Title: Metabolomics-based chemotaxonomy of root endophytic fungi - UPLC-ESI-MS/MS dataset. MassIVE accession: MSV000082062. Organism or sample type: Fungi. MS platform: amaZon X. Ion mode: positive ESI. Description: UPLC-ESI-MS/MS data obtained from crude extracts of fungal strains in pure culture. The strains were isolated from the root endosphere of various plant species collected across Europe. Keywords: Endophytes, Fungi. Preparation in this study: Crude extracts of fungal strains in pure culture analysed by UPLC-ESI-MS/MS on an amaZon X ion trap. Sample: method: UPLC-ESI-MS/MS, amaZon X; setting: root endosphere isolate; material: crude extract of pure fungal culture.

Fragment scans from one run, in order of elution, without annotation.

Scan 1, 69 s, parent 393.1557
390.023(244)
377.162(156)
375.097(130)
372.682(131)
335.189(325)
291.085(211)
281.164(242)
280.116(170)
269.128(324)
268.168(999)
267.097(144)
251.082(179)
215.984(151)
181.940(269)

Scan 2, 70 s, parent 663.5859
627.772(59)
627.149(53)
618.606(59)
617.994(68)
608.338(208)
607.321(999)
602.223(59)
552.235(350)
551.295(867)
549.326(59)
496.309(93)
496.086(123)
495.232(227)
336.020(99)

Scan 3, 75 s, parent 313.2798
297.240(474)
296.321(678)
296.115(376)
293.866(770)
242.866(748)
242.116(628)
229.022(823)
226.959(985)
219.241(661)
209.084(600)
201.115(633)
181.147(999)
125.113(477)
110.053(444)

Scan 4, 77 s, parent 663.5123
624.834(62)
617.991(53)
608.314(336)
607.702(103)
607.325(999)
552.275(493)
551.270(598)
549.203(76)
496.247(216)
495.197(348)
449.262(68)
336.078(62)
334.145(90)
333.070(67)

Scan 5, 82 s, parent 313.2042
296.302(999)
295.027(249)
267.085(176)
257.147(331)
239.066(252)
237.147(178)
227.161(425)
220.116(183)
211.082(251)
172.201(320)
163.178(197)
150.084(282)
149.145(182)
133.052(189)

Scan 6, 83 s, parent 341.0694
329.272(322)
315.064(273)
314.793(539)
296.239(245)
285.178(444)
265.164(379)
256.805(530)
236.084(258)
228.990(354)
209.086(576)
185.147(358)
167.137(276)
122.995(999)
107.950(402)

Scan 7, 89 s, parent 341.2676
323.931(480)
322.134(810)
312.303(376)
309.116(345)
308.147(381)
285.263(584)
282.201(729)
265.205(883)
255.053(467)
247.186(999)
217.897(334)
209.241(600)
182.887(310)
135.022(337)

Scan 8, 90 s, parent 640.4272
623.024(202)
622.202(157)
621.478(155)
621.042(158)
613.372(153)
604.306(164)
601.714(151)
576.303(157)
567.304(167)
557.022(149)
445.709(265)
214.040(316)
197.176(149)
196.149(999)

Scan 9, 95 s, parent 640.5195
623.054(175)
621.092(476)
610.868(170)
608.491(225)
594.759(174)
565.773(230)
490.460(162)
453.428(170)
406.101(330)
405.024(161)
377.303(226)
352.084(220)
214.236(191)
196.111(999)

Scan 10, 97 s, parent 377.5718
360.891(331)
359.289(187)
355.773(184)
321.183(241)
311.277(169)
295.107(179)
294.303(443)
277.054(171)
251.165(999)
213.993(275)
197.117(399)
194.991(207)
171.112(191)
159.005(505)

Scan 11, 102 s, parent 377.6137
361.897(139)
360.953(326)
340.178(134)
339.053(135)
328.147(135)
309.929(152)
272.218(172)
253.185(158)
251.121(999)
245.011(146)
197.148(219)
159.138(514)
157.010(151)
156.842(140)

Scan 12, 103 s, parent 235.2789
217.095(675)
211.990(822)
207.059(803)
202.901(509)
191.185(734)
188.983(999)
185.085(498)
179.022(667)
176.058(648)
175.130(981)
159.033(496)
147.165(661)
131.092(633)
110.990(913)

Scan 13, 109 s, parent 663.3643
646.024(78)
608.326(316)
607.547(140)
607.314(999)
552.253(479)
551.574(73)
551.264(736)
549.294(157)
544.898(83)
496.223(210)
495.301(214)
449.244(82)
396.053(76)
336.142(75)

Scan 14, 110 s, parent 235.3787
215.147(238)
190.976(329)
189.104(999)
185.092(533)
176.189(420)
175.082(289)
172.995(383)
165.082(315)
161.147(420)
160.022(249)
156.990(251)
155.960(493)
149.130(539)
131.124(328)

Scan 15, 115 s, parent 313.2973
296.812(342)
296.194(461)
295.135(526)
294.928(660)
276.022(373)
267.081(571)
257.116(386)
251.928(448)
239.178(589)
228.271(476)
226.116(346)
151.010(999)
121.084(568)
109.033(674)

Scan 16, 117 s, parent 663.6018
608.276(208)
607.284(999)
552.484(90)
552.260(334)
551.702(174)
551.261(919)
550.305(105)
549.239(107)
509.277(136)
496.113(82)
495.305(160)
449.147(85)
336.158(89)
335.098(93)

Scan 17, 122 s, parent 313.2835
304.179(341)
296.170(999)
294.899(361)
294.210(364)
284.996(458)
284.829(481)
238.147(668)
172.084(467)
155.084(419)
151.985(861)
145.084(424)
133.115(402)
123.118(308)
122.978(423)

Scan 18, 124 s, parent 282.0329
265.220(706)
264.143(345)
263.143(451)
247.201(805)
245.193(122)
238.006(250)
230.114(297)
181.038(281)
179.995(999)
177.118(133)
162.991(147)
150.068(158)
146.176(154)
121.057(229)

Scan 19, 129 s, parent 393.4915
379.152(328)
377.259(281)
376.234(607)
374.709(258)
353.178(286)
348.899(440)
268.204(241)
268.093(916)
267.180(999)
251.157(452)
239.101(306)
227.103(261)
150.103(496)
135.173(203)

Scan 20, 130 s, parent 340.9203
322.138(791)
320.968(402)
296.209(438)
285.286(978)
280.180(567)
265.182(999)
244.022(444)
236.959(689)
221.036(579)
197.103(601)
188.897(888)
150.022(839)
125.085(976)
108.896(390)

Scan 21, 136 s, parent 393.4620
377.199(229)
376.283(651)
375.209(779)
335.319(364)
310.250(455)
294.178(219)
271.084(240)
269.116(999)
268.106(548)
267.032(325)
255.240(259)
253.118(220)
227.192(431)
149.013(217)

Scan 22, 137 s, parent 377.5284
307.022(82)
291.147(176)
278.022(70)
263.209(87)
253.134(95)
252.167(140)
251.135(999)
198.148(130)
197.027(99)
187.990(72)
185.137(117)
171.037(164)
159.106(141)
147.147(70)

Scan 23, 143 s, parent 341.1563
336.678(308)
324.866(335)
322.980(565)
322.152(326)
321.053(458)
313.934(415)
312.962(729)
305.202(907)
275.303(322)
266.209(467)
201.084(398)
198.990(999)
194.147(531)
149.091(367)

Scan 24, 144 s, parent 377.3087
345.022(82)
332.088(166)
315.022(82)
252.066(85)
251.164(999)
240.938(107)
211.090(97)
209.108(80)
198.040(93)
197.212(92)
171.171(82)
158.981(218)
157.051(120)
128.990(101)

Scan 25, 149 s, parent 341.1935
329.269(480)
323.308(306)
322.963(597)
322.235(605)
312.022(318)
311.084(268)
307.084(248)
296.338(316)
282.023(398)
249.147(378)
230.897(429)
209.026(450)
188.991(515)
165.064(999)

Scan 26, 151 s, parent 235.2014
203.037(541)
191.091(597)
189.119(999)
185.118(234)
177.084(478)
175.111(359)
171.115(161)
165.004(364)
159.091(586)
147.026(432)
138.991(253)
131.102(180)
121.141(159)
119.079(215)

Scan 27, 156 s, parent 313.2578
296.746(528)
284.178(747)
281.054(502)
277.334(482)
267.073(413)
257.181(858)
238.972(470)
237.131(999)
230.897(676)
228.178(432)
215.065(608)
207.116(465)
197.111(502)
109.045(679)

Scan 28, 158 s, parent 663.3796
644.211(92)
643.948(74)
623.709(72)
617.115(60)
608.226(148)
607.692(63)
607.300(999)
603.254(62)
581.928(60)
552.240(340)
551.188(400)
549.210(78)
496.237(189)
495.204(327)

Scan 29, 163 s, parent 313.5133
295.062(999)
294.065(275)
290.069(587)
279.240(269)
269.147(593)
267.178(376)
227.991(275)
215.209(329)
176.991(268)
172.026(472)
165.021(338)
112.116(405)
108.973(277)
103.052(331)

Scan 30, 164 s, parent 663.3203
648.335(195)
645.194(111)
615.738(111)
608.349(350)
607.279(999)
602.236(122)
601.219(113)
570.619(96)
552.233(281)
551.214(904)
495.468(115)
495.207(277)
449.219(127)
336.251(145)

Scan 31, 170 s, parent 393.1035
377.225(250)
375.868(257)
375.051(425)
309.288(321)
279.116(349)
268.058(999)
267.053(426)
266.242(218)
251.046(439)
241.022(284)
227.088(238)
199.147(242)
187.085(261)
166.934(266)

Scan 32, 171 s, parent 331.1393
314.327(72)
314.198(250)
313.197(999)
312.075(40)
311.206(31)
283.929(43)
237.170(35)
173.024(42)
168.959(47)
167.022(30)

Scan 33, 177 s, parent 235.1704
217.042(364)
203.128(525)
193.003(240)
191.158(848)
188.969(270)
185.803(284)
185.101(434)
176.111(352)
165.026(247)
159.082(999)
151.155(141)
147.053(168)
121.147(147)
118.960(178)

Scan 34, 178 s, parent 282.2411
265.197(371)
263.868(76)
263.113(292)
247.233(999)
237.022(140)
234.990(113)
226.178(125)
225.132(129)
205.084(99)
198.178(75)
180.070(123)
151.139(147)
148.991(98)
111.130(129)

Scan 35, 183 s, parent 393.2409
376.240(294)
375.147(198)
338.161(244)
295.147(420)
284.178(244)
280.022(420)
268.173(999)
267.111(722)
227.111(418)
213.072(434)
174.053(324)
171.147(342)
158.052(362)
149.112(346)

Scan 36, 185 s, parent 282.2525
265.202(696)
263.055(999)
248.256(774)
247.188(929)
239.116(367)
207.063(822)
204.018(769)
199.147(321)
187.022(381)
180.082(375)
178.835(397)
163.112(461)
123.093(703)
111.080(438)

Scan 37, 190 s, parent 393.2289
376.187(528)
375.278(223)
375.076(235)
374.095(321)
336.303(388)
293.812(238)
279.874(227)
278.794(451)
269.276(233)
269.031(204)
268.178(999)
251.141(265)
249.272(249)
242.115(223)

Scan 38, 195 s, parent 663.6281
628.897(104)
628.091(103)
608.274(268)
607.345(873)
553.167(132)
552.320(385)
551.270(999)
510.303(163)
496.334(251)
495.164(318)
475.928(114)
406.084(109)
361.713(140)
336.928(175)

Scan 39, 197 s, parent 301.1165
285.102(132)
284.025(257)
283.066(999)
281.984(112)
281.772(140)
281.186(102)
263.209(137)
256.050(160)
254.897(135)
214.991(119)
198.053(189)
186.928(103)
180.084(151)
164.928(159)

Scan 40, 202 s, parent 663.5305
651.022(116)
644.975(122)
608.417(213)
607.726(99)
607.266(999)
599.022(117)
552.202(430)
551.649(133)
551.261(763)
549.229(278)
496.247(167)
495.400(156)
495.199(100)
336.133(224)

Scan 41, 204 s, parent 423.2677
420.303(428)
406.400(424)
406.179(440)
405.469(999)
405.142(423)
404.990(489)
403.852(475)
379.291(485)
378.147(612)
361.884(771)
335.053(443)
299.147(430)
256.184(445)
193.053(500)

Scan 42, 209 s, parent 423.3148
407.144(545)
404.015(568)
387.129(271)
384.053(182)
379.017(507)
375.834(363)
363.209(231)
358.988(272)
310.065(999)
281.116(212)
277.147(197)
271.053(176)
231.022(228)
212.043(407)

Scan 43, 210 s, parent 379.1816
360.062(362)
359.723(400)
358.915(375)
310.334(456)
309.203(367)
293.225(483)
255.293(682)
253.210(835)
252.083(535)
251.173(802)
211.107(896)
197.186(544)
170.892(589)
159.054(999)

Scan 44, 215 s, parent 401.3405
385.045(335)
383.149(494)
357.252(501)
313.062(389)
310.103(308)
295.098(526)
251.042(576)
238.999(451)
231.022(288)
195.118(338)
189.029(245)
177.094(389)
171.015(264)
133.031(999)

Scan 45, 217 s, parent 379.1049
362.899(556)
362.161(666)
360.111(999)
359.044(680)
343.116(542)
331.866(617)
320.053(458)
309.299(480)
293.186(660)
251.043(912)
227.241(519)
226.272(460)
216.019(511)
213.069(737)

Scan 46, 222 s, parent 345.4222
327.115(91)
314.118(182)
313.076(999)
169.046(131)

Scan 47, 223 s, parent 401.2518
383.130(237)
380.703(297)
357.132(657)
339.127(346)
313.073(351)
261.040(249)
251.097(801)
207.960(277)
206.996(509)
195.012(311)
189.059(695)
177.039(691)
145.065(315)
133.029(999)

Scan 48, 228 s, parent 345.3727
328.054(62)
327.086(115)
314.039(150)
313.064(999)
283.140(43)
169.010(56)

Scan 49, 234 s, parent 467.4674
451.022(537)
449.184(794)
448.949(553)
448.076(455)
439.820(432)
423.191(999)
405.204(961)
335.047(564)
334.086(466)
304.005(568)
261.959(400)
260.969(441)
250.959(528)
232.981(772)

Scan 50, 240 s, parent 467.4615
458.866(404)
451.122(344)
450.047(905)
449.169(999)
448.045(394)
432.061(425)
429.998(311)
423.205(782)
361.067(543)
360.188(350)
354.022(320)
322.176(388)
317.156(406)
261.077(316)

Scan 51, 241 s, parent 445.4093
429.202(999)
428.073(582)
427.129(609)
426.206(328)
401.186(794)
357.146(887)
295.130(402)
251.056(262)
240.028(261)
239.126(535)
215.060(348)
177.129(556)
145.020(328)
133.118(602)

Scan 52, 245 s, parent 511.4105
467.198(999)
454.995(144)
454.000(319)
451.987(343)
449.145(289)
423.038(212)
405.086(324)
379.232(163)
338.022(139)
319.994(205)
273.051(141)
261.048(183)
259.138(148)
214.991(131)

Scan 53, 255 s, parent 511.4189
507.804(416)
504.085(462)
495.156(656)
493.066(605)
492.117(402)
481.022(429)
480.183(634)
467.241(999)
460.044(407)
443.513(491)
394.117(439)
361.201(434)
358.929(605)
282.081(567)

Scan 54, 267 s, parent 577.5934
559.213(449)
533.267(999)
532.977(364)
489.190(752)
471.150(403)
427.242(458)
383.132(797)
339.055(589)
327.198(718)
283.067(685)
239.120(523)
221.043(745)
215.099(453)
177.105(860)

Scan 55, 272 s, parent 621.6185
603.265(202)
577.376(279)
577.183(999)
534.222(215)
533.263(505)
515.286(405)
383.215(439)
339.039(395)
327.080(413)
283.054(697)
239.054(639)
230.929(280)
186.772(256)
177.050(464)

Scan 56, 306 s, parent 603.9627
602.188(800)
588.213(417)
587.077(576)
586.159(812)
585.862(544)
585.187(999)
584.172(922)
572.333(510)
565.928(582)
529.053(483)
528.242(556)
440.084(524)
389.135(446)
313.129(434)

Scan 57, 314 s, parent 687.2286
687.232(999)
670.038(282)
669.263(234)
669.034(256)
668.344(478)
667.774(394)
663.897(175)
644.232(208)
643.270(265)
639.866(161)
625.248(173)
623.091(242)
558.828(160)
447.991(187)

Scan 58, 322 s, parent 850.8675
706.354(99)
705.369(492)
704.409(999)
559.402(40)
397.297(65)
396.306(215)
378.302(39)

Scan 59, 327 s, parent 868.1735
866.436(467)
851.444(56)
850.442(204)
724.492(58)
723.419(326)
722.432(999)
721.424(222)
720.412(312)
415.285(83)
414.307(214)
412.280(111)

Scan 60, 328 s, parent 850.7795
840.549(63)
831.788(49)
830.421(142)
706.405(361)
705.432(607)
704.411(999)
693.959(50)
560.290(69)
558.332(90)
429.053(71)
398.373(54)
397.252(75)
396.338(181)
380.292(53)

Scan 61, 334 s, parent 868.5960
866.506(34)
851.536(38)
850.497(78)
724.412(113)
723.405(399)
722.440(999)
576.374(50)
415.320(70)
414.339(259)
378.322(60)

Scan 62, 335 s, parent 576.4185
559.245(181)
558.292(315)
558.061(177)
557.090(189)
533.180(179)
532.142(115)
510.991(154)
463.198(110)
415.337(253)
414.276(999)
399.186(112)
398.304(161)
379.200(139)
378.246(113)

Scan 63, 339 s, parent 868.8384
866.392(141)
852.452(101)
851.458(539)
850.455(999)
724.420(127)
723.401(442)
722.417(964)
704.388(51)
576.265(43)
415.337(58)
414.303(267)
398.338(75)
396.293(46)
378.295(62)

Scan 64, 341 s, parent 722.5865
720.356(105)
706.418(98)
705.359(390)
704.368(956)
578.286(83)
577.335(292)
576.348(999)
560.389(76)
415.302(110)
414.270(524)
399.287(47)
398.263(94)
396.305(82)
378.280(217)

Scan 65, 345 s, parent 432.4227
430.253(999)
416.159(263)
415.267(293)
414.302(598)
394.239(164)
269.090(216)
252.069(258)
251.107(954)
241.206(159)
195.065(199)
185.179(169)
159.044(162)
155.062(163)
128.097(152)

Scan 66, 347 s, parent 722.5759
720.308(90)
706.374(190)
705.409(481)
704.349(999)
702.341(146)
577.309(114)
576.329(420)
561.368(179)
560.319(659)
414.314(282)
399.440(95)
399.249(84)
398.319(346)
380.289(227)

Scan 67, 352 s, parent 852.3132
708.384(98)
707.382(483)
706.671(87)
706.446(999)
560.424(40)
399.298(55)
398.335(252)

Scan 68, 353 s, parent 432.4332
416.194(798)
415.126(354)
414.181(372)
413.334(999)
413.091(658)
408.987(524)
402.175(303)
398.345(255)
387.992(336)
350.059(435)
349.666(276)
311.178(368)
290.116(307)
253.031(328)

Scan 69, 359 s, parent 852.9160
832.538(33)
708.329(110)
707.361(515)
706.411(999)
399.320(60)
398.336(235)

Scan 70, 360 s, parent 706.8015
562.326(100)
561.341(503)
560.334(999)
399.391(126)
398.363(507)
380.316(102)
366.303(32)

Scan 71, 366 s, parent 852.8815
850.461(106)
832.436(109)
708.441(106)
707.412(453)
706.424(999)
704.467(41)
689.393(36)
688.411(62)
618.355(37)
399.340(57)
398.324(196)
380.352(41)

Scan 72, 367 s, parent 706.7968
562.365(80)
561.323(346)
560.339(999)
399.302(118)
398.348(446)
381.350(43)
380.318(81)

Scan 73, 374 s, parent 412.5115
397.218(178)
396.211(999)
395.138(506)
394.261(943)
393.121(318)
376.165(685)
359.236(326)
358.193(302)
323.298(137)
276.209(132)
241.241(147)
206.177(257)
175.046(223)
145.066(154)

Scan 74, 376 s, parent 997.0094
979.533(128)
978.500(324)
854.492(129)
853.490(455)
852.533(999)
850.585(115)
835.513(219)
834.523(458)
765.481(111)
764.455(215)
735.478(86)
734.424(182)
707.436(122)
706.458(222)

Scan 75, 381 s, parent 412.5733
398.306(294)
397.248(999)
396.210(463)
395.300(192)
394.388(240)
394.083(202)
382.266(172)
369.315(223)
267.223(297)
267.025(333)
234.256(162)
207.097(218)
173.051(271)
126.089(143)

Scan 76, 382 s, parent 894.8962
835.534(205)
834.503(426)
749.422(407)
748.409(999)
735.439(401)
734.450(811)
706.396(247)
615.155(306)
614.188(846)
596.159(589)
578.165(579)
398.339(268)
334.037(745)
318.062(259)

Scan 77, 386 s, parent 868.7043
866.502(745)
851.491(275)
850.378(717)
849.377(341)
848.476(180)
848.242(231)
836.388(452)
723.391(353)
722.392(999)
720.467(255)
707.445(324)
706.433(785)
587.143(181)
398.361(371)

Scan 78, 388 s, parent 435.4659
419.181(547)
418.206(999)
417.189(999)
416.109(703)
408.135(267)
391.274(253)
381.212(214)
371.045(477)
362.218(270)
321.183(260)
295.163(221)
281.010(215)
231.081(237)
123.039(529)

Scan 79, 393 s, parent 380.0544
363.209(266)
362.229(999)
361.226(79)
360.240(275)
345.273(39)
344.263(176)
342.253(35)
294.221(47)
277.143(55)
259.111(65)
249.217(32)
231.146(38)
213.102(39)
173.111(34)

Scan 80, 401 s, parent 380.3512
363.229(218)
362.227(999)
361.136(44)
360.242(112)
345.285(61)
344.227(119)
295.231(33)
294.171(73)
277.150(101)
259.129(67)
257.105(30)
249.153(56)
231.093(39)
213.173(34)

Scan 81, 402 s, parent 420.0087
403.256(243)
402.222(999)
401.265(71)
400.266(192)
388.286(58)
385.283(30)
384.235(196)

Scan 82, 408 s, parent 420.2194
403.207(299)
402.243(999)
401.254(175)
400.245(172)
384.173(114)

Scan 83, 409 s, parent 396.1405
394.316(126)
382.229(143)
379.074(128)
378.219(923)
377.272(447)
376.271(999)
360.225(188)
358.142(171)
263.074(131)
255.107(128)
245.111(152)
232.134(155)
185.202(127)
171.156(139)

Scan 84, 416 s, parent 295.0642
277.171(250)
263.121(268)
208.041(72)
207.061(182)
203.041(72)
193.031(999)
189.103(105)
175.076(149)
161.102(87)
155.052(699)
153.027(206)
137.115(270)
125.050(149)
109.083(555)

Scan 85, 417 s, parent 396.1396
381.269(101)
379.235(64)
378.201(317)
377.178(289)
376.221(999)
358.159(118)
291.094(66)
273.089(90)
255.158(119)
245.142(108)
227.085(124)
213.178(62)
199.111(86)
198.038(67)

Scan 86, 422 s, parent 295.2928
277.133(324)
263.113(148)
210.081(85)
209.109(999)
208.144(136)
207.104(159)
193.069(685)
189.129(169)
175.085(115)
155.057(502)
153.054(91)
137.139(142)
125.032(103)
109.098(310)

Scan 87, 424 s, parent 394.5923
378.305(124)
377.222(233)
376.237(999)
375.281(128)
359.164(97)
269.153(145)
268.127(119)
255.074(85)
238.053(88)
237.053(101)
231.060(216)
203.125(100)
191.155(83)
175.073(148)

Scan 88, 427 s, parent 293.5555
261.091(313)
243.070(104)
221.081(100)
205.105(194)
193.061(140)
187.142(89)
183.012(999)
177.096(163)
155.062(224)
150.997(103)
137.099(251)
125.012(111)
109.100(107)
107.115(94)

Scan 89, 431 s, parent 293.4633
275.175(88)
261.119(120)
243.134(63)
210.080(78)
209.072(999)
205.126(109)
193.141(51)
183.034(360)
177.040(89)
163.117(87)
155.048(58)
151.068(55)
137.069(77)
125.030(50)

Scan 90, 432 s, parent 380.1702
362.231(500)
360.189(155)
345.251(141)
344.203(835)
332.240(111)
278.175(106)
259.133(281)
247.203(149)
246.149(999)
241.129(154)
231.147(367)
213.141(199)
187.149(100)
133.092(117)

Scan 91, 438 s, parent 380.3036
363.251(204)
362.232(999)
351.214(89)
350.279(302)
345.265(93)
344.222(313)
332.206(153)
259.135(176)
246.197(243)
241.122(76)
231.134(135)
213.118(130)
157.056(83)
133.070(86)
